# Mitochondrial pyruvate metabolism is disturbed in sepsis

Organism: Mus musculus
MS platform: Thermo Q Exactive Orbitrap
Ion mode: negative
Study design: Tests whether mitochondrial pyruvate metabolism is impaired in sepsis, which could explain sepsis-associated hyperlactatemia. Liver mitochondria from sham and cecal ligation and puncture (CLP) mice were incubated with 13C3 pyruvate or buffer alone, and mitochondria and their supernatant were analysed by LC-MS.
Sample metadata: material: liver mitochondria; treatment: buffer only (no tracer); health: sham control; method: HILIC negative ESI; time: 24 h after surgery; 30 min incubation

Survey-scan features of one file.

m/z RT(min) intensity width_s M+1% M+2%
458.186 1.71 1.1e6 15 - -
116.928 1.72 2.9e6 6 - -
253.092 1.72 6.3e5 7 - -
527.209 1.72 5.9e5 5 - -
113.930 1.72 4.5e5 6 - -
212.074 1.73 8.5e6 3 - -
473.059 1.73 4.3e6 14 18 -
101.024 1.73 3.0e6 7 - -
99.147 1.73 2.4e6 2 - -
158.939 1.73 2.1e6 2 - -
141.019 1.73 1.1e6 7 - -
211.063 1.73 1.0e6 3 - -
99.258 1.73 6.8e5 3 - -
71.013 1.73 5.9e5 9 - -
222.069 1.73 5.5e5 15 - -
896.297 1.73 4.9e5 14 - -
99.146 1.73 4.7e5 7 - -
79.957 1.74 2.3e6 3 - -
166.087 1.74 1.6e6 7 19 -
130.944 1.74 1.4e6 5 - -
137.547 1.74 1.1e6 11 - -
545.219 1.74 7.8e5 11 - -
239.076 1.74 6.7e5 35 - -
712.232 1.74 6.0e5 11 - -
609.188 1.75 5.9e5 7 - -
453.136 1.75 5.7e5 6 - -
161.045 1.76 5.3e6 10 - -
116.928 1.76 2.9e6 2 - -
122.024 1.76 1.2e6 8 - -
147.030 1.76 4.5e5 6 - -
208.069 1.77 3.9e6 12 21 30
209.063 1.77 2.9e6 7 - -
179.056 1.77 2.8e6 18 - -
99.147 1.77 2.5e6 2 - -
89.024 1.77 2.0e6 8 - -
166.087 1.77 1.9e6 6 16 -
131.035 1.77 1.8e6 9 - -
75.009 1.77 1.3e6 8 - -
115.040 1.77 1.2e6 9 - -
683.263 1.77 1.0e6 6 - -
551.206 1.77 7.9e5 13 - -
550.138 1.77 6.6e5 8 - -
550.312 1.77 4.6e5 14 - -
119.035 1.78 2.0e6 8 - -
116.071 1.78 1.7e6 7 - -
103.040 1.78 1.6e6 7 - -
121.029 1.78 1.3e6 10 - -
388.125 1.78 7.0e5 7 - -
385.022 1.78 5.2e5 5 - -
132.923 1.78 5.0e5 22 - -
79.957 1.79 3.5e6 3 - -
208.068 1.79 3.5e6 10 24 -
115.920 1.79 2.7e6 6 - -
550.152 1.79 1.8e6 13 - -
208.071 1.79 1.7e6 14 - -
90.019 1.79 1.6e6 10 - -
87.009 1.79 1.0e6 9 - -
341.092 1.79 9.9e5 6 - -
94.030 1.79 9.3e5 10 - -
550.221 1.79 5.4e5 8 - -
439.084 1.79 4.8e5 6 - -
122.024 1.79 1.3e6 2 - -
683.175 1.79 6.2e5 3 - -
221.066 1.80 4.4e6 3 - -
208.059 1.80 4.3e6 10 - -
159.030 1.80 2.1e6 11 - -
211.063 1.80 1.5e6 57 13 -
119.035 1.81 2.1e6 2 9 -
71.014 1.81 6.5e5 8 - -
113.024 1.82 2.3e6 7 - -
130.944 1.82 1.3e6 5 - -
493.141 1.82 5.7e5 8 - -
101.024 1.83 3.4e6 7 - -
401.115 1.83 2.8e6 8 17 -
75.916 1.84 6.0e6 4 - -
459.043 1.84 3.4e6 21 - -
116.928 1.84 2.9e6 5 - -
156.103 1.84 1.4e6 8 - -
765.226 1.84 5.1e5 18 - -
892.338 1.84 4.4e5 5 - -
114.056 1.85 1.4e6 9 - -
94.030 1.85 1.2e6 4 - -
143.035 1.86 1.5e6 189 - -
158.939 1.86 1.1e6 5 - -
522.182 1.86 4.5e5 13 29 -
119.035 1.87 2.3e6 4 - -
89.024 1.87 2.2e6 13 - -
90.019 1.87 2.1e6 6 - -
740.140 1.87 1.2e6 14 - -
148.061 1.87 5.4e5 27 - -
161.045 1.89 5.7e6 6 - -
101.024 1.89 3.6e6 5 - -
79.957 1.89 3.6e6 3 - -
116.071 1.89 1.7e6 6 - -
114.056 1.89 1.7e6 2 - -
122.025 1.89 1.6e6 6 - -
115.040 1.89 1.6e6 167 - -
130.944 1.89 1.4e6 3 - -
159.030 1.90 2.5e6 6 9 -
103.040 1.90 1.8e6 2 - -
177.040 1.90 1.2e6 154 - -
360.095 1.90 4.9e5 11 - -
115.920 1.91 3.2e6 18 - -
490.159 1.91 1.3e6 18 20 -
100.933 1.91 9.1e5 18 - -
101.024 1.92 3.8e6 2 - -
131.035 1.92 2.0e6 140 - -
75.009 1.92 1.9e6 150 - -
121.029 1.92 1.7e6 151 - -
400.090 1.92 1.4e6 13 - -
147.030 1.92 7.4e5 15 - -
223.081 1.92 6.5e5 113 - -
162.049 1.92 4.6e5 114 - -
163.061 1.92 4.4e5 78 - -
781.232 1.93 7.2e5 26 34 -
546.289 1.93 4.6e5 6 - -
79.957 1.94 4.3e6 10 - -
207.050 1.94 9.3e5 121 - -
632.183 1.94 7.1e5 17 - -
159.030 1.95 2.3e6 3 - -
341.102 1.95 1.2e6 5 - -
240.969 1.95 5.6e5 22 - -
89.024 1.97 1.7e6 147 - -
221.957 1.97 6.6e5 3 - -
457.048 1.98 1.7e6 16 - -
739.143 1.98 7.4e5 13 - -
483.132 1.98 1.5e6 17 21 -
236.970 1.99 4.1e6 7 - -
159.030 1.99 2.4e6 123 - -
179.056 1.99 2.2e6 131 - -
161.045 2.00 5.9e6 31 - -
119.035 2.00 2.4e6 109 - -
166.087 2.00 2.0e6 148 - -
517.070 2.00 9.1e5 14 13 44
125.024 2.00 6.2e5 138 - -
398.025 2.00 5.3e5 14 - -
101.024 2.01 3.4e6 140 - -
458.046 2.01 2.9e6 16 - -
606.100 2.01 9.4e5 24 - -
99.009 2.02 1.5e6 165 - -
208.059 2.03 2.3e6 7 - -
234.975 2.04 1.3e7 10 - -
87.045 2.04 2.9e6 36 - -
607.097 2.04 1.5e6 18 - -
147.030 2.04 4.6e5 3 - -
208.059 2.08 2.7e6 9 - -
79.956 2.08 6.2e5 9 - -
291.987 2.08 5.7e5 69 - -
234.975 2.09 1.4e7 4 - -
236.970 2.09 5.4e6 7 - -
370.921 2.10 7.0e5 33 - -
411.934 2.10 6.5e5 39 - -
147.030 2.10 5.2e5 5 - -
683.125 2.16 6.5e5 31 34 20
236.970 2.17 6.0e6 3 - -
79.957 2.17 4.8e6 15 - -
113.024 2.18 2.5e6 128 - -
578.278 2.18 8.6e5 50 - -
419.131 2.19 1.3e6 46 - -
147.030 2.19 5.5e5 9 - -
212.074 2.22 1.3e7 29 - -
236.970 2.22 6.1e6 4 - -
418.139 2.23 2.2e6 47 11 11
369.923 2.23 5.5e5 40 - -
148.044 2.24 2.0e6 29 - -
203.103 2.24 4.7e5 28 - -
534.074 2.25 6.7e5 35 - -
232.974 2.25 6.5e5 70 - -
533.077 2.25 5.6e5 37 - -
385.022 2.26 3.6e6 52 - -
208.072 2.29 8.5e5 22 22 -
236.970 2.34 6.6e6 10 - -
180.087 2.34 3.1e6 44 - -
221.066 2.34 2.8e6 124 - -
114.056 2.34 2.2e6 137 - -
244.129 2.35 4.3e5 36 - -
90.019 2.36 2.0e6 172 - -
546.288 2.37 7.0e5 42 - -
249.977 2.39 1.3e6 76 - -
158.939 2.39 1.2e6 106 - -
147.030 2.39 5.6e5 12 - -
208.070 2.42 2.1e6 3 - -
161.045 2.44 4.8e6 25 - -
130.087 2.45 1.1e7 5 - -
212.074 2.45 1.4e7 47 - -
238.968 2.45 9.4e5 147 - -
236.970 2.51 6.2e6 3 - -
147.030 2.51 5.0e5 6 - -
79.957 2.56 3.3e6 22 - -
456.096 2.56 4.6e5 38 - -
236.970 2.63 6.4e6 7 - -
472.202 2.63 9.3e5 35 - -
147.030 2.65 4.6e5 8 - -
236.970 2.69 6.6e6 3 - -
135.031 2.69 4.9e5 31 - -
236.970 2.73 6.6e6 3 7 -
211.063 2.76 9.4e5 12 - -
187.108 2.77 5.9e5 104 - -
180.066 2.82 3.2e6 42 - -
147.030 2.85 4.4e5 9 - -
307.045 2.86 1.6e6 39 13 -
236.970 2.90 6.2e6 6 - -
161.045 2.90 4.5e6 6 - -
211.063 2.91 7.8e5 26 - -
452.133 2.93 5.6e6 33 17 2
306.047 2.93 7.3e5 39 - -
243.061 2.95 1.5e6 32 - -
161.045 2.98 4.6e6 5 - -
236.970 2.99 6.1e6 5 - -
212.090 2.99 8.2e5 38 11 -
236.970 3.03 6.4e6 2 - -
147.030 3.05 4.4e5 5 - -
147.030 3.10 4.5e5 10 - -
236.970 3.14 6.4e6 6 - -
151.026 3.14 2.2e6 38 - -
360.096 3.14 4.6e5 45 - -
161.045 3.18 4.9e6 22 - -
236.970 3.19 6.4e6 3 - -
116.928 3.26 6.0e6 92 - -
271.939 3.26 1.3e6 107 - -
177.968 3.26 1.3e6 127 - -
172.098 3.26 8.9e5 207 - -
220.959 3.28 6.3e5 131 - -
174.934 3.29 4.6e5 141 - -
141.017 3.40 8.0e6 4 - -
236.970 3.40 6.8e6 5 - -
161.045 3.40 4.7e6 7 - -
221.957 3.40 1.6e6 133 - -
141.017 3.60 8.5e6 2 - -
236.970 3.60 6.2e6 8 - -
147.030 3.60 5.0e5 3 - -
236.970 3.63 5.8e6 3 - -
208.059 3.65 1.3e6 13 - -
236.970 3.67 5.9e6 3 - -
141.017 3.74 9.7e6 10 - -
127.001 3.75 9.1e5 66 - -
116.928 3.77 6.8e6 59 - -
236.970 3.77 6.5e6 8 - -
115.921 3.77 3.1e6 96 - -
155.002 3.77 2.9e6 147 2 -
208.949 3.77 1.5e6 160 - -
130.944 3.77 1.2e6 91 - -
117.929 3.77 7.9e5 140 8 -
99.926 3.77 5.4e5 162 - -
174.954 3.77 4.5e5 118 - -
147.030 3.78 4.4e5 4 - -
316.977 3.80 6.7e5 105 - -
122.025 3.81 1.7e6 163 - -
94.030 3.81 1.5e6 142 6 -
317.975 3.81 1.2e6 127 - -
141.017 3.87 8.7e6 9 - -
161.045 3.90 5.4e6 60 - -
147.030 3.90 4.3e5 7 - -
236.970 3.91 6.1e6 5 - -
156.012 3.92 1.9e6 129 - -
214.070 3.92 8.0e5 284 - -
79.957 3.97 3.8e6 6 - -
211.063 4.01 1.2e6 14 - -
307.988 4.02 6.5e6 8 - -
113.024 4.05 2.0e6 17 - -
235.973 4.07 1.3e7 3 - -
307.988 4.09 8.5e6 4 - -
211.063 4.12 1.6e6 6 - -
235.973 4.13 1.4e7 5 - -
156.012 4.13 1.8e6 17 - -
159.030 4.13 1.7e6 14 - -
276.051 4.13 6.1e5 64 - -
211.063 4.17 1.7e6 3 - -
79.957 4.20 6.5e6 17 - -
131.035 4.20 1.4e6 5 - -
115.921 4.20 1.3e6 13 - -
235.973 4.21 1.2e7 3 - -
236.970 4.21 4.1e6 3 - -
208.033 4.21 5.7e5 16 - -
208.071 4.22 1.1e6 6 - -
236.970 4.25 4.2e6 2 - -
307.988 4.26 1.1e7 10 - -
211.063 4.26 1.9e6 5 - -
159.030 4.28 1.5e6 2 - -
179.056 4.28 1.0e6 2 - -
101.024 4.30 2.1e6 2 - -
208.094 4.31 4.6e5 7 - -
156.012 4.33 1.6e6 3 - -
79.957 4.34 8.2e6 6 - -
113.024 4.34 1.9e6 3 - -
208.033 4.35 6.0e5 11 - -
207.986 4.36 4.9e5 3 - -
235.973 4.37 1.2e7 8 - -
236.970 4.37 4.2e6 7 - -
87.045 4.37 2.8e6 128 - -
114.056 4.37 2.3e6 17 - -
211.063 4.37 2.1e6 3 - -
121.029 4.37 1.4e6 13 - -
101.024 4.38 2.6e6 6 - -
119.035 4.38 2.3e6 54 - -
113.024 4.38 2.0e6 14 - -
75.009 4.38 1.6e6 19 - -
131.035 4.38 1.6e6 10 - -
476.144 4.38 5.8e5 27 - -
234.975 4.38 1.0e7 12 - -
79.957 4.38 8.7e6 7 - -
156.012 4.39 1.8e6 10 - -
267.072 4.39 1.2e6 82 14 -
307.988 4.40 1.4e7 12 - -
131.035 4.40 1.3e6 3 - -
208.143 4.43 4.9e5 2 - -
141.017 4.44 5.9e6 15 - -
115.921 4.46 1.2e6 27 - -
236.970 4.52 3.6e6 2 - -
114.056 4.52 2.0e6 6 - -
101.024 4.53 2.5e6 7 - -
131.035 4.53 1.5e6 7 - -
94.030 4.53 1.4e6 19 - -
161.045 4.54 3.9e6 4 - -
236.970 4.55 3.9e6 59 - -
156.012 4.55 1.9e6 9 7 -
207.986 4.55 5.9e5 3 - -
210.998 4.55 5.0e5 11 - -
210.068 4.56 6.8e6 33 - -
208.069 4.56 4.3e6 17 8 -
121.029 4.56 1.4e6 4 - -
79.957 4.57 9.8e6 2 - -
179.056 4.57 1.3e6 59 - -
93.972 4.57 5.8e5 4 - -
101.024 4.58 2.3e6 4 - -
208.095 4.59 7.3e5 22 - -
114.056 4.60 2.2e6 3 - -
417.120 4.60 4.3e5 24 - -
155.002 4.61 1.3e6 14 - -
208.143 4.61 8.0e5 6 - -
79.957 4.62 1.2e7 5 - -
208.033 4.63 7.6e5 20 14 -
209.062 4.64 3.6e6 65 11 -
208.053 4.64 1.2e6 3 - -
208.049 4.65 6.4e5 6 - -
93.972 4.65 6.2e5 7 - -
684.124 4.65 6.1e5 55 42 -
534.074 4.66 9.1e5 89 43 -
101.024 4.68 2.5e6 6 - -
122.025 4.68 1.3e6 2 - -
115.040 4.68 1.1e6 7 - -
207.984 4.68 7.8e5 11 - -
417.123 4.70 5.8e5 8 - -
79.957 4.71 1.4e7 8 - -
119.035 4.71 2.0e6 9 - -
208.142 4.71 8.3e5 4 - -
156.012 4.74 1.8e6 7 - -
89.024 4.74 1.2e6 6 - -
93.972 4.74 9.6e5 2 - -
417.120 4.74 8.3e5 12 - -
147.030 4.74 5.0e5 5 - -
235.973 4.75 8.2e6 6 - -
234.975 4.75 7.6e6 14 - -
101.024 4.75 2.3e6 7 - -
114.056 4.75 2.2e6 14 - -
113.024 4.75 2.1e6 21 - -
122.025 4.75 1.5e6 5 - -
140.108 4.75 1.4e6 81 - -
121.029 4.75 1.3e6 10 - -
164.071 4.75 8.3e5 26 - -
208.473 4.75 5.6e5 7 - -
75.009 4.77 1.4e6 21 - -
93.972 4.78 8.7e5 8 - -
208.047 4.78 7.4e5 6 - -
208.082 4.78 5.6e5 3 - -
210.068 4.79 9.5e6 50 - -
161.045 4.79 4.2e6 41 - -
99.009 4.79 1.0e6 11 - -
208.143 4.79 1.0e6 10 12 -
207.986 4.79 7.3e5 3 - -
212.064 4.79 4.8e5 55 - -
420.134 4.80 1.5e6 57 16 -
441.113 4.80 6.1e5 62 - -
81.953 4.80 4.6e5 5 - -
156.012 4.80 1.7e6 5 - -
308.992 4.80 1.1e6 79 - -
207.657 4.81 5.8e5 3 - -
119.035 4.82 1.7e6 5 - -
207.192 4.82 4.3e5 6 - -
87.045 4.83 2.7e6 33 - -
306.040 4.83 1.7e6 86 - -
122.025 4.83 1.3e6 4 - -
90.019 4.83 1.3e6 4 - -
208.075 4.83 1.0e6 10 - -
682.127 4.83 9.7e5 57 - -
115.040 4.84 1.3e6 11 - -
140.108 4.84 1.0e6 2 - -
208.051 4.84 9.0e5 10 - -
208.033 4.84 9.0e5 9 - -
548.283 4.84 7.0e5 49 - -
439.117 4.85 5.8e6 89 - -
547.291 4.85 1.8e6 53 20 -
208.073 4.85 1.7e6 7 - -
208.053 4.85 9.7e5 7 - -
209.072 4.85 5.5e5 8 - -
208.055 4.86 1.3e6 12 - -
323.983 4.86 6.6e5 83 - -
208.089 4.86 4.6e5 6 - -
156.012 4.88 1.9e6 4 - -
119.035 4.88 1.5e6 3 - -
